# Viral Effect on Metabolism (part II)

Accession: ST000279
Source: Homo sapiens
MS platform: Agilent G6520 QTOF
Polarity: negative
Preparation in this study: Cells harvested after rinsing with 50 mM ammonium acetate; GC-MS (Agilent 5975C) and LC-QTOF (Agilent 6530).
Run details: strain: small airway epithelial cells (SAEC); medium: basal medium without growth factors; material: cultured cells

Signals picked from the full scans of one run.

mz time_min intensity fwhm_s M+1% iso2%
801.217 10.13 1.4e3 39 - -
417.070 10.13 1.2e3 44 - -
1168.330 10.13 9.8e2 17 - -
515.146 10.15 2.1e3 35 - -
201.030 10.15 1.6e3 41 - -
130.045 10.15 1.4e3 38 - -
865.215 10.17 2.2e3 39 - -
359.036 10.17 1.9e3 7 - -
602.159 10.17 1.4e3 32 - -
861.235 10.17 1.3e3 28 - -
1042.318 10.17 1.1e3 32 - -
595.141 10.17 9.8e2 24 - -
795.206 10.18 2.1e3 39 37 32
605.133 10.18 1.6e3 39 - -
707.117 10.18 1.6e3 26 - -
887.197 10.18 1.4e3 33 - -
164.979 10.18 1.1e3 7 - -
1055.288 10.20 1.2e3 35 - -
685.138 10.22 3.0e3 28 36 -
580.175 10.22 2.6e3 37 - -
661.173 10.22 2.4e3 30 36 -
581.170 10.22 1.9e3 30 - -
1125.297 10.22 1.6e3 30 - -
262.074 10.22 1.4e3 28 - -
1145.279 10.23 2.9e3 32 - -
403.095 10.23 1.5e3 40 - -
879.190 10.23 1.4e3 40 - -
527.150 10.23 1.4e3 13 - -
1041.314 10.25 2.7e3 32 - -
683.155 10.25 1.5e3 31 - -
687.120 10.25 1.0e3 18 - -
945.209 10.25 1.0e3 15 - -
543.136 10.27 2.1e3 38 - -
493.129 10.27 1.5e3 11 - -
522.159 10.27 1.5e3 13 - -
930.255 10.28 1.2e3 38 - -
1167.261 10.30 1.9e3 29 - -
195.081 10.30 1.4e3 8 - -
1146.282 10.30 1.4e3 32 - -
923.164 10.30 1.1e3 41 - -
